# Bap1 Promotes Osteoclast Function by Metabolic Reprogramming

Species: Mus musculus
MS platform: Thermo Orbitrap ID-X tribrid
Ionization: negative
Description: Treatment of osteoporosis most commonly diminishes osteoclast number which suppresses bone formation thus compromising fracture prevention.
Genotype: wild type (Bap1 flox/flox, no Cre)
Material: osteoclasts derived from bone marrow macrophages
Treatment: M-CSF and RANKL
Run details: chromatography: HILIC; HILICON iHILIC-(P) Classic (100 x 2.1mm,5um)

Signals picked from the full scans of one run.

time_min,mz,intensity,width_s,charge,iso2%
7.22,132.057,2.0e3,28,-,-
7.22,418.205,1.7e3,9,-,-
7.25,166.054,2.6e4,132,-,-
7.25,101.024,1.3e4,21,-,-
7.25,156.946,9.1e3,48,-,-
7.25,503.162,5.9e3,13,-,-
7.25,139.975,2.6e3,8,-,-
7.25,467.035,2.6e3,8,-,-
7.25,212.835,2.5e3,36,-,-
7.25,373.184,2.5e3,11,-,-
7.25,252.924,2.3e3,17,-,-
7.25,228.205,1.9e3,49,-,-
7.25,388.195,1.9e3,9,-,-
7.25,149.047,1.7e3,33,-,-
7.25,259.119,1.6e3,24,-,-
7.29,93.001,1.6e4,26,-,-
7.29,347.168,1.5e4,11,-,-
7.29,174.957,1.2e4,13,-,-
7.29,80.965,9.8e3,32,-,-
7.29,289.033,5.0e3,9,-,-
7.29,237.125,4.7e3,51,-,-
7.29,168.981,3.7e3,11,-,-
7.29,294.179,3.6e3,32,-,-
7.29,535.037,3.2e3,8,-,-
7.29,234.914,2.2e3,28,-,-
7.29,241.060,1.8e3,8,-,-
7.29,341.109,1.8e3,13,-,-
7.29,238.109,1.7e3,62,-,-
7.32,123.902,3.2e4,25,-,-
7.32,88.040,3.2e4,45,-,-
7.32,116.035,2.2e4,19,-,-
7.32,91.030,1.8e4,34,-,-
7.32,116.072,1.6e4,46,-,-
7.32,116.928,1.1e4,24,-,-
7.32,453.076,5.3e3,8,-,-
7.32,130.041,3.1e3,40,-,-
7.32,294.083,3.1e3,8,-,-
7.32,132.868,2.5e3,34,-,-
7.32,221.060,2.5e3,8,-,-
7.32,148.051,1.8e3,71,-,-
7.32,626.364,1.7e3,9,-,-
7.32,155.083,1.6e3,32,-,-
7.35,319.162,2.3e4,11,1,-
7.35,95.980,1.2e4,26,-,-
7.35,96.977,7.7e3,41,-,-
7.35,119.025,5.5e3,178,-,-
7.35,629.136,4.7e3,8,-,-
7.35,336.051,4.6e3,8,-,-
7.35,329.123,3.2e3,8,-,-
7.38,282.020,2.3e4,9,2,-
7.38,121.041,1.7e4,17,-,-
7.38,118.998,1.4e4,9,-,-
7.38,587.031,1.1e4,8,-,-
7.38,114.936,6.9e3,13,-,-
7.38,175.036,6.3e3,9,-,-
7.38,324.037,3.5e3,6,-,-
7.38,131.091,2.6e3,37,-,-
7.38,522.043,2.3e3,8,-,-
7.38,149.047,2.2e3,81,-,-
7.38,649.085,2.1e3,8,-,-
7.38,148.044,1.7e3,47,-,-
7.38,168.050,1.7e3,47,-,-
7.41,88.988,1.4e4,8,-,-
7.41,587.026,5.4e3,9,-,-
7.44,101.024,1.1e4,8,-,-
7.44,88.004,9.3e3,8,-,-
7.47,202.120,2.3e4,8,1,-
7.47,180.522,9.4e3,9,-,-
7.47,469.052,4.5e3,15,2,-
7.47,725.103,3.2e3,8,-,-
7.47,289.116,2.9e3,9,-,-
7.47,296.123,1.7e3,13,-,-
7.51,384.032,1.2e4,10,-,-
7.51,141.021,3.6e3,109,-,-
7.51,460.028,3.5e3,9,-,-
7.51,363.047,3.1e3,9,-,-
7.51,122.036,2.1e3,38,-,-
7.51,148.061,1.8e3,58,-,-
7.51,285.132,1.7e3,8,-,-
7.54,83.025,3.2e4,49,-,-
7.54,112.052,2.9e4,60,-,-
7.54,116.928,1.9e4,17,-,-
7.54,100.986,1.7e4,17,-,-
7.54,121.041,1.6e4,25,-,-
7.54,87.009,1.5e4,10,-,-
7.54,95.980,1.3e4,17,-,-
7.54,91.040,1.2e4,47,-,-
7.54,96.977,8.2e3,8,-,-
7.54,81.046,3.5e3,283,-,-
7.54,96.985,2.1e3,62,-,-
7.54,482.011,2.1e3,8,-,-
7.54,406.014,1.7e3,10,-,-
7.57,293.176,2.0e4,81,-,-
7.57,129.019,1.8e4,13,-,-
7.57,174.957,1.3e4,25,-,-
7.57,154.947,7.8e3,27,-,-
7.57,172.958,7.0e3,51,-,-
7.57,154.965,4.5e3,13,-,-
7.57,270.029,3.7e3,11,-,-
7.57,235.954,3.6e3,11,-,-
